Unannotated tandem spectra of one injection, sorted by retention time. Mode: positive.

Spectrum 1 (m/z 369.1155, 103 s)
mz_values = [107.0842,139.1121,147.0754,153.0495,155.0836,167.0690,169.1250,187.1278,201.0373,207.0516,208.0564,209.0772,229.9446,231.0587,233.0682,235.1172,243.0175,249.0789,251.0857,254.0939,278.1671,307.9536,321.1191,322.1479,367.1084,367.1457,367.2112,369.1129]
intensity_values = [73,64,53,66,50,71,126,62,78,98,53,89,68,62,50,57,64,57,64,50,59,53,194,80,151,80,100,1000]

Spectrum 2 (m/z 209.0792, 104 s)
mz_values = [84.9590,95.0471,101.0175,113.1031,119.0861,123.1204,135.0808,142.0617,145.0926,151.1133,156.0704,165.0361,165.0947,172.0763,173.0526,191.0689,204.9872]
intensity_values = [683,415,537,463,561,439,390,561,463,634,805,561,439,537,1000,390,805]

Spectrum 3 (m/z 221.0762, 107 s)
mz_values = [85.0270,87.0457,88.0468,89.0620,100.9887,128.9957,141.0435,151.1096,154.0180,167.0364,179.0011,184.0776,198.0352,201.0514,203.0092,211.0587,213.0770,217.0438,221.0779]
intensity_values = [48,63,57,48,54,59,63,39,68,61,75,68,50,77,66,109,45,70,1000]

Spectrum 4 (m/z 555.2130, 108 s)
mz_values = [139.0492,155.0387,179.0691,185.0850,197.1134,207.0977,209.0491,209.0769,209.1213,210.0765,248.1241,252.0691,263.1049,265.1132,273.0302,285.0274,307.1103,311.1391,339.1888,341.1799,353.1540,366.1277,369.1165,388.7076,411.1346,453.2149,454.1260,544.1616]
intensity_values = [79,65,63,81,61,113,68,1000,68,198,77,72,72,65,77,81,83,86,70,68,169,133,106,65,72,72,72,65]

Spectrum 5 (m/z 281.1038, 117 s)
mz_values = [97.0296,125.0564,153.0563,154.0624,166.0653,176.0354,177.0286,185.0841,187.0387,196.0163,207.1039,211.0550,217.0790,219.0145,223.0537,223.0957,232.0639,234.0873,259.0650,260.0683,261.0635,262.1582,263.0908,268.0702,269.0806,270.0821,277.0792,279.1220]
intensity_values = [93,93,169,141,119,121,174,505,126,93,114,131,104,101,255,232,121,96,1000,114,126,96,404,922,96,141,432,101]

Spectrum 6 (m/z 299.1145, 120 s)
mz_values = [98.9751,99.0467,106.0632,133.0330,140.0338,145.0652,155.0438,177.0056,182.0563,182.9875,183.0711,185.0836,194.0583,209.0811,211.0706,223.0613,223.0857,225.0632,233.1148,237.0274,259.0636,263.0921,265.1096,268.0699,270.0724,277.0814,282.0929,299.1180]
intensity_values = [119,70,75,68,66,66,66,92,178,70,94,283,281,108,68,103,83,70,81,77,123,158,68,1000,73,255,83,116]

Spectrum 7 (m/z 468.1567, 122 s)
mz_values = [85.0325,126.0261,133.0845,137.0650,150.0914,189.1527,198.0251,209.0767,229.0755,241.1296,251.1261,265.1474,267.1618,268.0618,281.1355,282.1178,283.1525,285.1268,313.1062,338.1032,346.1263,368.1096,373.1252,374.1452,443.0869,465.2520,466.2771,468.1526]
intensity_values = [135,89,146,89,92,81,108,221,199,154,1000,92,113,81,221,81,453,111,81,76,119,127,116,92,116,102,94,313]

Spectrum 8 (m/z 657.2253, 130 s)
mz_values = [156.0124,177.0892,225.1520,269.1291,271.0314,272.0341,273.0320,325.1457,385.2205,409.1783]
intensity_values = [510,48,46,52,1000,198,75,40,58,67]

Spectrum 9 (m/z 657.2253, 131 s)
mz_values = [81.0330,156.0118,157.0144,269.1354,271.0322,272.0365,273.0343]
intensity_values = [40,517,41,48,1000,121,82]

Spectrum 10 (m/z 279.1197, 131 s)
mz_values = [124.0421,125.0606,125.0943,127.0737,134.0995,147.1121,179.1260,192.2159,207.1365,213.1096,221.0815,226.0651,233.1170,237.0350,237.1109,243.1244,259.0912,260.1790,261.0414,263.1298,263.1620,265.1180,279.1190]
intensity_values = [46,57,37,48,78,62,48,96,39,69,37,48,53,50,46,151,50,50,43,43,55,53,1000]

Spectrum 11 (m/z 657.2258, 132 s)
mz_values = [79.0573,108.0438,123.0770,156.0115,157.0094,207.1402,221.0502,267.1140,269.1515,271.0324,272.0277,273.0390,291.1578,352.7140,365.2313,385.2192,387.2021,410.1851,461.6624,481.8034,529.1744,557.0106,612.1794,620.2217]
intensity_values = [88,48,51,246,70,149,40,62,62,1000,51,87,77,62,44,80,46,40,40,44,46,50,44,44]

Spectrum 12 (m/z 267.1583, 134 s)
mz_values = [101.0585,109.0748,109.1009,125.0532,129.0670,139.0774,141.0748,142.9404,149.0988,159.0831,163.1105,166.1016,172.0394,179.0633,181.0873,186.0515,187.0743,206.1243,207.0982,209.1151,224.0473,233.1609,243.0841,246.2510,249.1180,259.1168,265.1422,267.1568]
intensity_values = [56,60,58,68,54,54,66,70,52,62,76,60,54,58,68,50,64,45,54,112,62,66,52,60,103,74,70,1000]
